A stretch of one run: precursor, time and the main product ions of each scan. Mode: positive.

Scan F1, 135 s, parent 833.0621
m/z 293.0139[999]; 294.0172[129]; 295.0098[84]; 311.0248[49]; 563.0375[148]; 564.0378[43]; 565.0395[29]

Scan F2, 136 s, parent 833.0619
m/z 273.1518[21]; 293.0154[999]; 294.0185[157]; 295.0101[131]; 311.0234[56]; 563.0387[246]; 564.0536[86]; 565.0355[56]; 566.0380[27]; 604.6918[23]

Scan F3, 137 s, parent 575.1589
m/z 203.0836[70]; 243.0300[73]; 253.1187[78]; 293.0161[999]; 294.0150[145]; 299.1056[112]; 305.1105[75]; 305.1371[299]; 305.1815[81]; 311.1927[70]; 317.0598[73]; 317.1239[78]; 327.1369[73]; 334.0442[87]; 389.8149[89]; 394.9597[114]; 411.1146[73]; 426.1422[73]; 436.5198[81]; 442.5375[70]; 461.7114[87]; 472.3607[95]; 495.0234[84]; 514.8687[78]; 549.4734[73]; 565.6516[131]; 572.3069[103]; 573.3270[89]

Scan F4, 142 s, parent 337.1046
m/z 119.0768[34]; 120.0785[90]; 129.1033[48]; 143.1212[45]; 146.0583[31]; 149.0629[44]; 166.0871[39]; 171.0345[37]; 171.1187[50]; 173.0924[36]; 176.0735[41]; 179.9714[34]; 188.0938[33]; 199.1292[30]; 201.1109[33]; 223.1002[31]; 235.0810[42]; 238.0802[36]; 265.1863[33]; 270.1254[31]; 273.0300[28]; 290.1375[26]; 315.9696[34]; 317.0035[37]; 317.1409[41]; 319.1588[30]; 320.1161[30]; 337.1057[999]

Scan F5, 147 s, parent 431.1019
m/z 89.0640[62]; 132.1062[57]; 155.1239[64]; 159.1025[57]; 175.0735[66]; 184.0031[71]; 185.0101[124]; 185.1708[71]; 192.0112[64]; 193.0203[64]; 195.0347[55]; 229.9933[66]; 233.0825[59]; 235.0248[117]; 238.0127[140]; 245.0734[69]; 247.1201[130]; 253.0398[199]; 256.0269[55]; 271.0495[999]; 272.0505[98]; 274.0318[137]; 289.0603[327]; 290.0988[59]; 348.9068[66]; 355.0653[67]; 415.2516[59]; 431.1019[679]

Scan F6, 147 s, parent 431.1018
m/z 86.0970[90]; 120.0846[87]; 138.0911[111]; 142.0154[114]; 145.0360[87]; 166.0560[87]; 180.0623[84]; 181.0850[97]; 191.0379[84]; 201.1120[84]; 206.0441[97]; 210.0780[84]; 240.0990[87]; 240.1342[104]; 253.0380[526]; 254.0444[101]; 271.0481[929]; 272.1378[94]; 289.0612[114]; 294.0352[84]; 341.1707[127]; 347.1250[94]; 362.6700[84]; 403.1236[97]; 415.2245[104]; 428.2544[154]; 429.1385[154]; 431.1043[999]

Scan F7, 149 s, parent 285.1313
m/z 84.0812[69]; 86.0959[80]; 107.0509[55]; 110.0707[57]; 116.0697[55]; 124.0099[49]; 150.1243[92]; 151.0387[77]; 168.0918[57]; 186.0023[55]; 197.9573[60]; 202.0090[49]; 202.0395[95]; 206.1133[86]; 213.0628[95]; 217.0979[95]; 222.1123[69]; 224.0408[60]; 238.0128[89]; 258.9342[55]; 267.0297[57]; 272.1326[92]; 273.0063[72]; 274.1456[109]; 285.1317[999]

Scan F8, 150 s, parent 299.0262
m/z 86.0950[61]; 101.0690[61]; 107.0496[68]; 116.0286[172]; 120.0451[277]; 136.0403[146]; 136.0748[155]; 143.1173[63]; 148.0486[407]; 160.9870[59]; 180.9328[61]; 182.1702[61]; 184.0061[889]; 185.0068[103]; 191.1129[75]; 194.9919[85]; 201.1642[80]; 206.0590[61]; 229.1541[63]; 247.9763[63]; 250.9299[73]; 260.9837[66]; 262.0714[75]; 265.1548[66]; 272.0986[89]; 287.1465[129]; 291.1710[66]; 299.0247[999]

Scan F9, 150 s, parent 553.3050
m/z 100.0757[226]; 102.0567[146]; 137.0604[92]; 146.0605[61]; 177.0193[68]; 186.0752[68]; 193.0762[66]; 197.1359[71]; 202.1327[66]; 213.1175[66]; 228.2301[68]; 232.9715[90]; 255.1091[66]; 259.1112[71]; 262.8794[78]; 267.1507[61]; 299.0270[92]; 310.1826[61]; 315.0140[71]; 338.1306[94]; 366.1322[90]; 405.3008[64]; 422.0648[71]; 437.2074[141]; 475.4770[104]; 485.1291[68]; 501.1714[75]; 553.3010[999]

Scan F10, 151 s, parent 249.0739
m/z 102.0513[48]; 112.0997[55]; 121.0605[50]; 128.9822[43]; 131.9920[59]; 132.0425[69]; 138.0926[66]; 144.9539[73]; 172.1234[73]; 175.1560[89]; 184.9446[59]; 189.0692[55]; 205.0086[69]; 209.0443[57]; 211.0775[53]; 223.1204[48]; 225.0838[117]; 226.0945[64]; 227.0020[62]; 227.1149[73]; 229.2042[135]; 230.0790[57]; 230.1019[105]; 231.0905[85]; 233.1184[62]; 243.0044[55]; 245.0923[66]; 249.0734[999]

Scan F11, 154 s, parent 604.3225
m/z 150.0882[145]; 180.1031[138]; 198.1145[184]; 205.1367[135]; 206.1202[572]; 216.1199[214]; 232.1058[128]; 275.1827[332]; 277.2085[115]; 312.1054[122]; 366.2152[141]; 367.2232[118]; 374.1131[135]; 384.2186[187]; 422.9937[131]; 438.2441[145]; 442.2728[174]; 475.9232[135]; 517.4232[108]; 520.2487[105]; 521.2875[168]; 550.2946[200]; 551.3077[164]; 568.2981[128]; 586.3270[135]; 587.3159[197]; 602.2179[108]; 604.3254[999]

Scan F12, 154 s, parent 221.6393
m/z 100.0740[20]; 107.0493[999]; 108.0517[51]; 121.0654[44]; 147.0463[61]; 149.0594[26]; 186.0874[22]; 187.0651[22]; 198.9744[21]; 206.0839[23]; 206.1184[289]; 207.1210[21]

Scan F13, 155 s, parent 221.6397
m/z 100.0737[20]; 107.0493[999]; 108.0521[67]; 121.0658[109]; 149.0595[24]; 188.0817[20]; 206.1183[408]; 207.1223[92]

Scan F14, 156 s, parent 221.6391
m/z 100.0770[37]; 107.0494[999]; 108.0533[37]; 121.0671[62]; 147.0425[29]; 149.0613[37]; 206.1181[349]; 207.1216[42]

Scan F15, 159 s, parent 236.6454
m/z 76.0983[94]; 85.1048[103]; 86.9781[66]; 107.0476[412]; 137.0597[999]; 138.0688[159]; 148.1103[50]; 168.9430[72]; 177.0062[59]; 177.0507[66]; 181.0570[78]; 181.1366[72]; 193.0513[75]; 195.0185[59]; 198.9262[78]; 201.0075[75]; 206.1136[69]; 207.1215[137]; 212.8917[97]; 218.9988[128]; 220.0241[59]; 224.0628[91]; 225.0383[69]; 235.1087[59]

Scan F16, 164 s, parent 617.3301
m/z 167.9403[151]; 185.0731[128]; 243.9431[314]; 245.9368[526]; 247.9315[160]; 283.7144[136]; 285.9507[346]; 287.9551[264]; 288.9353[160]; 289.9421[168]; 299.1474[142]; 316.1675[337]; 329.9565[215]; 331.9529[253]; 351.9630[154]; 373.9514[203]; 385.1849[290]; 393.9720[331]; 403.2000[328]; 413.9713[218]; 455.9957[256]; 475.9945[171]; 477.9936[401]; 484.2556[224]; 502.2721[256]; 540.0070[604]; 558.0078[174]; 617.3275[999]

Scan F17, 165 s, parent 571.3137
m/z 113.1186[99]; 127.0018[112]; 151.0538[145]; 164.1122[112]; 171.1520[191]; 206.1193[445]; 215.9788[99]; 238.0262[92]; 256.0542[99]; 258.1842[99]; 275.0954[86]; 291.0608[112]; 349.0580[155]; 371.2135[109]; 387.2607[99]; 425.2461[274]; 426.2380[96]; 468.2050[96]; 468.2393[109]; 469.9760[132]; 494.5417[92]; 494.8909[96]; 508.3228[102]; 534.7249[92]; 569.1975[99]; 569.2636[185]; 569.3090[999]; 571.3147[425]

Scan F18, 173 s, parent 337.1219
m/z 86.0616[639]; 89.0557[777]; 124.0765[694]; 131.1181[722]; 135.1221[611]; 136.0308[722]; 140.0221[777]; 148.0660[666]; 164.0691[611]; 174.0553[639]; 176.1098[999]; 182.0858[666]; 187.0053[611]; 192.0553[749]; 196.0932[833]; 205.0352[583]; 217.1321[611]; 222.0707[694]; 232.9658[805]; 235.0761[611]; 236.0343[805]; 241.0842[805]; 247.0939[639]; 271.9146[916]; 277.1374[722]; 306.0162[583]; 315.1023[611]; 316.0561[943]

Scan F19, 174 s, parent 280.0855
m/z 95.0865[99]; 124.0740[125]; 137.0622[96]; 151.1140[99]; 165.0224[66]; 165.0519[86]; 178.9997[79]; 189.1111[73]; 203.9194[69]; 203.9855[63]; 204.0822[79]; 217.0675[115]; 218.0593[66]; 229.1325[79]; 234.0610[69]; 234.0811[165]; 234.1337[86]; 250.0889[69]; 250.1391[109]; 252.1302[66]; 260.0916[99]; 262.0797[204]; 263.2295[69]; 265.0469[96]; 267.0718[109]; 275.8850[105]; 278.1929[105]; 280.0844[999]

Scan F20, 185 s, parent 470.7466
m/z 98.0955[43]; 112.1205[53]; 149.0851[67]; 162.1309[93]; 176.1440[42]; 190.0887[42]; 264.0493[52]; 308.0315[53]; 314.0769[68]; 327.1903[91]; 339.3882[49]; 347.1371[43]; 359.9730[53]; 375.9138[45]; 418.7096[43]; 423.8954[45]; 425.4674[52]; 432.3079[43]; 432.3433[56]; 433.3518[109]; 452.7387[63]; 453.2441[59]; 460.7275[123]; 461.1383[49]; 461.7451[128]; 462.7572[74]; 467.9099[64]; 470.7495[999]

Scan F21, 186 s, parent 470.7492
m/z 85.0282[29]; 86.0949[20]; 115.9596[24]; 145.0510[63]; 162.1273[75]; 176.0051[25]; 183.1513[19]; 191.0513[20]; 211.1497[22]; 251.0781[20]; 288.9968[23]; 302.2042[27]; 312.0848[20]; 355.2499[26]; 396.3326[37]; 402.0973[19]; 406.1140[22]; 425.5145[19]; 432.3483[85]; 447.5258[19]; 452.7359[60]; 453.2471[32]; 461.7424[135]; 462.2418[45]; 462.7413[23]; 463.2491[36]; 468.2292[22]; 470.7484[999]

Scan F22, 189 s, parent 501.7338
m/z 81.0346[40]; 162.1296[84]; 211.0139[43]; 219.0218[43]; 237.0337[50]; 273.0553[41]; 315.0370[39]; 334.6836[80]; 335.1901[59]; 389.1074[43]; 397.7025[134]; 398.2081[52]; 414.3415[59]; 432.3484[108]; 433.3444[47]; 436.2602[63]; 462.2364[52]; 470.7488[414]; 471.2480[194]; 478.1190[47]; 478.7299[999]; 479.2310[559]; 479.7414[180]; 480.2393[87]; 481.7391[196]; 482.2511[70]; 487.2993[52]; 500.2118[94]

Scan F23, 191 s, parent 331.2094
m/z 83.0851[21]; 84.0837[20]; 126.0900[24]; 137.0988[21]; 142.0196[18]; 149.0597[113]; 163.9070[18]; 168.0744[18]; 193.0868[21]; 218.0547[31]; 229.9979[20]; 233.9540[18]; 248.9699[18]; 263.0435[19]; 263.0637[24]; 267.0193[24]; 275.0712[25]; 276.9014[23]; 278.0362[20]; 279.9545[25]; 286.0886[30]; 291.0060[21]; 305.9059[21]; 311.0239[28]; 313.3416[26]; 323.1438[19]; 329.1956[87]; 331.2103[999]

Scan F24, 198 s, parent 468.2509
m/z 103.0583[87]; 140.0718[136]; 147.0647[69]; 181.0835[85]; 210.1094[79]; 210.1313[85]; 211.1155[82]; 266.0348[100]; 270.1337[102]; 285.1633[292]; 286.1636[220]; 288.1428[85]; 303.1653[74]; 313.1155[82]; 319.1919[87]; 329.0623[72]; 331.6685[79]; 343.1606[241]; 344.1720[999]; 344.3177[69]; 345.1690[136]; 346.1628[120]; 416.1234[72]; 449.1768[77]; 465.1970[105]; 466.1642[72]; 466.2236[154]; 468.2509[692]

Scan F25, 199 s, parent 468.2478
m/z 124.0122[83]; 138.0532[80]; 162.0956[94]; 180.1004[133]; 211.1200[92]; 256.0089[100]; 269.1291[97]; 270.1470[105]; 283.1588[83]; 285.1514[269]; 286.1608[194]; 302.0979[119]; 307.8619[83]; 336.1368[83]; 343.1681[333]; 344.1707[979]; 345.0942[114]; 345.1722[255]; 346.1702[100]; 349.1010[89]; 365.1498[89]; 383.4029[83]; 388.6696[92]; 465.2004[258]; 465.2455[250]; 466.2128[266]; 466.2918[125]; 468.2449[999]

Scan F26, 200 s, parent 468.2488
m/z 99.0960[66]; 122.0652[60]; 150.0562[72]; 193.0148[74]; 200.0904[72]; 208.1108[80]; 211.1210[346]; 212.1292[80]; 225.1439[72]; 256.1527[60]; 268.8128[62]; 271.1494[126]; 274.0404[62]; 285.1627[372]; 286.1647[138]; 291.1105[70]; 312.1718[62]; 319.1715[96]; 343.1698[264]; 344.1746[917]; 345.1751[266]; 362.0295[100]; 379.0573[68]; 392.1091[84]; 394.1662[88]; 432.3572[68]; 466.2039[114]; 468.2495[999]

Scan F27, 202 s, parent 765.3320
m/z 118.9670[87]; 189.0181[79]; 228.0395[101]; 256.0846[84]; 326.1631[93]; 337.0997[73]; 338.1135[73]; 387.2588[73]; 421.3663[76]; 453.0687[101]; 473.0886[79]; 501.1288[150]; 504.7710[93]; 519.1984[999]; 519.2722[76]; 520.1994[125]; 520.2260[120]; 521.2447[76]; 522.7806[109]; 540.9167[76]; 548.4314[82]; 573.0015[76]; 642.6125[76]; 643.2574[210]; 662.5768[95]; 762.3588[82]; 763.3243[174]; 765.3372[577]

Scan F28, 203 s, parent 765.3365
m/z 164.0691[71]; 181.0305[50]; 185.0934[126]; 211.1323[60]; 218.0854[53]; 253.2038[51]; 266.0129[55]; 279.0892[79]; 327.0534[79]; 343.1637[180]; 385.1752[71]; 443.1881[66]; 498.0636[50]; 519.1993[999]; 520.1983[195]; 521.1985[81]; 571.8875[56]; 596.3042[56]; 612.5865[53]; 628.1937[60]; 642.2486[88]; 644.2808[112]; 645.3079[50]; 733.3507[51]; 739.1951[56]; 749.3614[51]; 763.3221[84]; 765.3367[395]

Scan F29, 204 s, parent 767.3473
m/z 137.0619[47]; 164.0710[37]; 187.1075[43]; 271.1364[38]; 343.1649[146]; 385.1734[81]; 424.5145[39]; 426.2163[42]; 437.0946[38]; 437.4339[45]; 473.1868[47]; 479.9415[41]; 519.1983[999]; 520.2003[373]; 521.2000[129]; 555.3680[41]; 572.0518[38]; 608.2963[44]; 622.6666[45]; 642.2720[84]; 651.4473[54]; 651.8774[50]; 687.8486[43]; 697.6833[41]; 764.2984[42]; 765.2560[61]; 765.3360[478]; 767.3523[664]

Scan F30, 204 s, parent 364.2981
m/z 74.9502[109]; 96.0761[87]; 111.1075[68]; 123.1116[75]; 147.0852[70]; 161.0626[90]; 163.1479[90]; 171.0913[65]; 177.1413[63]; 189.1277[68]; 199.0247[63]; 208.0244[78]; 245.0563[78]; 253.1357[68]; 261.9135[63]; 276.2036[85]; 288.2096[63]; 291.2031[126]; 293.2254[63]; 301.1648[78]; 317.1716[68]; 324.8133[65]; 330.7019[78]; 334.9586[75]; 344.2632[78]; 346.1162[70]; 362.2798[962]; 364.2954[999]

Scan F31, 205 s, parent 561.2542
m/z 131.0845[133]; 145.0459[151]; 158.1179[188]; 159.1221[137]; 163.0632[164]; 185.1281[140]; 203.1813[154]; 208.9126[130]; 213.1690[216]; 219.0173[500]; 237.0272[123]; 253.1907[250]; 255.0299[157]; 279.0387[431]; 345.0598[130]; 346.1696[123]; 364.0627[205]; 381.0709[147]; 423.0826[270]; 424.0889[287]; 438.2077[171]; 441.0919[999]; 470.2257[335]; 551.2410[181]; 558.3605[164]; 559.2369[168]; 559.3668[147]; 561.2599[321]

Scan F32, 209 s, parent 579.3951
m/z 85.0280[62]; 97.0651[55]; 115.0771[136]; 121.1043[90]; 140.0705[67]; 144.0949[53]; 145.0462[101]; 147.1160[79]; 159.1184[76]; 161.1311[347]; 167.1125[72]; 185.1347[62]; 255.2125[318]; 272.0039[49]; 273.1867[51]; 273.2217[999]; 274.2244[159]; 311.1061[51]; 417.3477[260]; 418.3371[61]; 435.2720[58]; 454.2303[61]; 472.2307[66]; 496.2292[57]; 560.3923[143]; 561.3881[76]; 576.3962[76]; 579.3998[977]

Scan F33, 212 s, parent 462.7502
m/z 85.0276[89]; 111.0411[43]; 114.0884[50]; 119.0819[39]; 124.0797[56]; 126.1273[49]; 138.0551[49]; 141.1023[47]; 166.0878[60]; 167.1015[59]; 186.1053[43]; 197.0941[47]; 213.1332[60]; 216.9529[43]; 251.0522[57]; 255.2147[43]; 281.2316[53]; 283.1792[46]; 286.0594[46]; 308.1060[49]; 318.0818[50]; 391.1786[150]; 416.3593[138]; 436.2372[42]; 446.3159[45]; 453.7453[68]; 454.2500[71]; 462.7500[999]

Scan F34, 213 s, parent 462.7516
m/z 95.0493[60]; 145.0481[43]; 146.0613[78]; 193.1088[40]; 215.0122[41]; 223.1362[51]; 227.0416[43]; 233.1551[47]; 235.1236[59]; 236.1255[46]; 256.2169[50]; 269.0911[43]; 285.0655[41]; 289.2240[49]; 348.1121[50]; 358.9286[47]; 386.8971[47]; 391.1310[46]; 391.1815[46]; 394.9567[60]; 416.3535[110]; 417.0719[49]; 423.0031[73]; 428.6633[46]; 453.7464[59]; 454.2538[53]; 461.1243[43]; 462.7523[999]

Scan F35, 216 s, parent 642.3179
m/z 110.0729[87]; 117.0623[97]; 166.0853[84]; 250.1501[94]; 265.1256[137]; 265.9431[90]; 290.0674[100]; 298.1637[84]; 323.1813[134]; 335.1692[84]; 345.1420[167]; 353.1284[154]; 355.8831[107]; 359.8646[124]; 423.3488[107]; 459.7090[100]; 480.9915[87]; 495.3755[114]; 530.1626[114]; 535.2722[104]; 548.3019[90]; 566.4091[100]; 611.2957[87]; 621.1234[87]; 626.3444[84]; 635.3798[84]; 640.3173[110]; 642.3132[999]

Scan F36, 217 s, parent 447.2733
m/z 86.0983[31]; 128.0724[44]; 135.1183[44]; 137.0079[33]; 150.9944[30]; 161.1385[31]; 168.0996[31]; 271.2285[33]; 273.7536[33]; 278.2219[29]; 292.0757[29]; 318.0375[29]; 353.2459[66]; 372.2600[33]; 381.8428[34]; 391.1539[33]; 391.1782[34]; 411.0510[30]; 412.1964[29]; 412.3342[29]; 419.1794[30]; 428.3148[128]; 430.3296[229]; 431.3354[81]; 444.7650[32]; 445.2249[37]; 445.2653[47]; 447.2723[999]

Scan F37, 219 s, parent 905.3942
m/z 176.0664[34]; 190.0486[33]; 375.1953[30]; 379.1577[29]; 379.6865[35]; 467.1194[31]; 473.2328[36]; 519.1247[35]; 528.0852[47]; 531.1174[37]; 572.6160[31]; 573.0121[31]; 597.2177[85]; 651.2055[31]; 691.2194[30]; 691.6147[30]; 751.3015[35]; 757.7172[30]; 771.0476[46]; 799.0042[30]; 801.6115[39]; 831.1157[36]; 844.5107[30]; 855.4225[37]; 857.1327[33]; 889.4103[33]; 903.3619[46]; 905.3963[999]

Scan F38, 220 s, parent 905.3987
m/z 255.2212[62]; 325.1072[107]; 351.1039[49]; 409.1858[69]; 426.2068[58]; 453.2211[51]; 490.2139[49]; 505.8230[49]; 506.2436[62]; 526.1987[62]; 531.4958[60]; 538.4517[51]; 542.5198[63]; 559.3857[60]; 598.2366[94]; 609.1421[58]; 611.2507[56]; 637.2513[98]; 642.3079[62]; 662.0978[67]; 708.5980[54]; 768.6860[58]; 793.8759[72]; 883.4229[60]; 902.4916[56]; 903.3746[60]; 903.5103[89]; 905.3990[999]

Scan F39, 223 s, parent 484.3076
m/z 95.0850[24]; 179.0940[24]; 180.0941[38]; 199.9117[27]; 210.1383[26]; 214.1413[33]; 224.1386[28]; 234.1581[24]; 248.0128[31]; 253.0070[24]; 256.0708[28]; 296.0797[24]; 319.3819[33]; 328.1386[32]; 331.2157[24]; 337.1089[30]; 343.0655[32]; 360.1610[37]; 371.2584[44]; 379.2555[24]; 391.2396[24]; 406.2821[43]; 418.8855[27]; 451.2166[49]; 468.1978[27]; 475.2258[24]; 481.6888[27]; 484.3057[999]

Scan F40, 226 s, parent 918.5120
m/z 95.8907[84]; 123.9849[110]; 130.0514[68]; 145.0483[108]; 180.1103[77]; 255.2159[72]; 266.0610[65]; 323.1694[82]; 338.0064[68]; 347.2990[94]; 395.9225[65]; 411.4810[82]; 447.5469[91]; 465.1979[89]; 516.2225[75]; 532.0984[80]; 569.6924[75]; 574.4997[87]; 620.3887[70]; 626.3319[103]; 637.2653[80]; 685.2023[68]; 792.6891[80]; 815.7762[70]; 823.5995[94]; 824.2505[75]; 916.3560[94]; 918.5010[999]

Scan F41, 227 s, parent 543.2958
m/z 149.0235[135]; 163.1096[115]; 194.1205[109]; 225.1429[129]; 247.1208[122]; 251.1814[119]; 269.1122[135]; 291.1055[109]; 297.1611[379]; 298.1701[313]; 327.1479[132]; 330.1600[125]; 375.0852[115]; 403.1986[115]; 404.2047[267]; 418.2104[145]; 419.2213[673]; 420.2204[455]; 422.3729[109]; 441.7992[112]; 449.2012[119]; 454.0687[112]; 474.1743[135]; 492.3214[112]; 528.3454[162]; 541.2764[221]; 541.5749[109]; 543.2959[999]

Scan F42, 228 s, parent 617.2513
m/z 137.0587[201]; 191.9619[159]; 201.0564[237]; 243.9389[204]; 245.9402[480]; 246.9193[295]; 247.9330[169]; 248.9146[217]; 256.0615[195]; 263.0689[230]; 265.9467[159]; 269.9371[237]; 287.9503[243]; 291.9353[185]; 298.1122[159]; 309.9568[165]; 329.9622[156]; 331.9552[285]; 351.9628[162]; 393.9712[227]; 413.9801[185]; 439.1855[243]; 455.9915[305]; 475.9904[211]; 477.9867[234]; 540.0137[720]; 558.0281[175]; 617.2483[999]

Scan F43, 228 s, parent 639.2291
m/z 160.1351[99]; 166.0892[105]; 207.1073[99]; 209.1330[91]; 282.1390[85]; 283.0633[113]; 283.1458[85]; 301.1119[93]; 301.1626[105]; 313.0463[130]; 339.9832[96]; 357.1548[96]; 359.1443[96]; 388.1997[82]; 466.2349[127]; 475.0031[133]; 480.0978[93]; 505.9590[102]; 517.7520[113]; 537.8066[82]; 554.7756[93]; 566.6984[85]; 582.2219[133]; 591.3264[136]; 632.9404[102]; 636.2665[136]; 636.3637[82]; 639.2355[999]

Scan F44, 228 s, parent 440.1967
m/z 116.0729[81]; 117.0352[145]; 122.1019[74]; 131.0854[112]; 145.0322[107]; 154.0404[96]; 168.1244[86]; 177.0560[999]; 216.9627[71]; 217.0516[79]; 220.0605[76]; 227.1303[81]; 233.0686[74]; 250.1415[63]; 291.1728[63]; 293.1302[68]; 298.1403[76]; 317.0347[96]; 323.0925[66]; 338.1461[71]; 348.1062[86]; 356.8800[68]; 364.1063[84]; 373.6799[76]; 375.2949[71]; 403.1705[119]; 412.1071[84]; 433.2219[66]

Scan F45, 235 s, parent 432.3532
m/z 140.1075[50]; 147.1179[40]; 161.1325[105]; 162.1376[85]; 163.0024[43]; 170.1117[37]; 179.0661[43]; 184.1674[43]; 195.0244[46]; 201.9491[48]; 204.9414[50]; 240.0619[43]; 270.1176[42]; 271.1846[50]; 273.2286[63]; 289.0831[45]; 292.1540[43]; 343.1154[46]; 365.2980[54]; 379.0328[48]; 395.2979[74]; 397.3331[39]; 400.0690[45]; 412.3280[108]; 413.3100[87]; 414.3363[999]; 415.3392[237]; 430.3281[57]

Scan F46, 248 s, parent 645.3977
m/z 86.0969[143]; 115.0434[97]; 143.0924[81]; 145.0462[94]; 195.1187[84]; 222.0639[94]; 263.1358[178]; 299.1371[88]; 301.2160[94]; 305.1191[84]; 310.0965[130]; 326.9907[143]; 327.1184[120]; 328.1459[91]; 341.0835[117]; 355.2624[143]; 367.0190[88]; 410.1772[91]; 414.2665[94]; 446.7813[107]; 448.3107[107]; 462.4901[201]; 527.1940[123]; 562.2596[101]; 613.3150[110]; 625.2807[91]; 642.3401[152]; 645.3990[999]

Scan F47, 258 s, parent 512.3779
m/z 95.0832[68]; 118.0451[73]; 143.0256[81]; 147.1279[68]; 177.1512[81]; 179.0721[68]; 193.1006[110]; 195.1221[83]; 216.1865[68]; 236.9689[68]; 241.1981[68]; 255.1510[68]; 261.2135[68]; 270.1490[117]; 339.2799[117]; 341.3060[68]; 344.0525[68]; 350.1252[99]; 398.9892[68]; 420.1407[76]; 455.8283[83]; 456.5139[78]; 473.5681[81]; 474.2464[70]; 478.9901[68]; 481.4606[102]; 494.3731[115]; 512.3726[999]

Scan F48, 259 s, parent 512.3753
m/z 81.0707[53]; 86.0966[60]; 142.9386[115]; 152.0607[62]; 157.0860[84]; 163.1000[49]; 169.1035[58]; 180.1025[74]; 183.0804[51]; 186.1100[66]; 189.0858[66]; 197.1318[55]; 219.0563[51]; 219.2142[49]; 220.1104[72]; 222.0530[53]; 233.1432[55]; 234.1443[62]; 314.9996[60]; 343.1660[60]; 357.1795[51]; 394.1108[68]; 409.0296[58]; 459.8822[95]; 461.2794[58]; 509.2268[58]; 510.3370[70]; 512.3721[999]

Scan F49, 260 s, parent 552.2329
m/z 132.1034[55]; 135.1164[62]; 146.0656[73]; 161.1350[60]; 175.1599[63]; 201.1676[65]; 241.0377[57]; 254.9830[57]; 269.1041[158]; 331.0551[65]; 357.2788[62]; 393.2184[81]; 395.2324[221]; 396.2361[156]; 411.2094[84]; 413.2383[575]; 414.2409[172]; 431.2424[333]; 432.2591[93]; 493.1936[346]; 494.1970[252]; 511.2032[432]; 512.2011[140]; 513.2002[80]; 529.2162[999]; 530.0748[55]; 530.2225[291]; 531.2102[143]

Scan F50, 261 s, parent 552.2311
m/z 145.1035[36]; 147.1179[39]; 149.1303[33]; 189.1592[40]; 201.1722[40]; 233.0865[45]; 321.1285[35]; 331.1585[46]; 395.2306[132]; 396.2334[89]; 397.2767[51]; 413.2380[567]; 414.2416[166]; 431.1912[36]; 431.2503[207]; 432.2539[129]; 449.2628[91]; 483.2692[36]; 493.1986[290]; 494.1945[36]; 511.2073[415]; 512.2133[129]; 513.1880[53]; 527.1771[44]; 529.2166[999]; 530.2178[288]; 531.2077[166]; 547.2363[40]

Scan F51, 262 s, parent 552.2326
m/z 154.9337[38]; 161.1302[36]; 163.1504[37]; 175.1518[47]; 190.9504[25]; 201.1668[59]; 209.0851[25]; 395.2250[221]; 396.2251[58]; 397.2353[25]; 413.2391[523]; 414.2400[134]; 431.2472[245]; 432.2532[56]; 433.2509[32]; 449.2504[55]; 493.1918[176]; 494.1930[30]; 495.1975[28]; 511.2054[330]; 512.2117[85]; 514.2097[28]; 529.1151[38]; 529.2167[999]; 530.2154[283]; 531.2098[115]; 547.2147[44]; 552.2308[48]

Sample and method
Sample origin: Homo sapiens
Mass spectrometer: impact
Study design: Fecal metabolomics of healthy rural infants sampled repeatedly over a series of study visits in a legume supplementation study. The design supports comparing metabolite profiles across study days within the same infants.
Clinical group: healthy
Extract: ethanol-water (9:1)
Time: day 2
Method: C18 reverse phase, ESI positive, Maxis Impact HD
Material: feces
Project: Malawi Legume Study
Keywords: Stool, metabolomics
MassIVE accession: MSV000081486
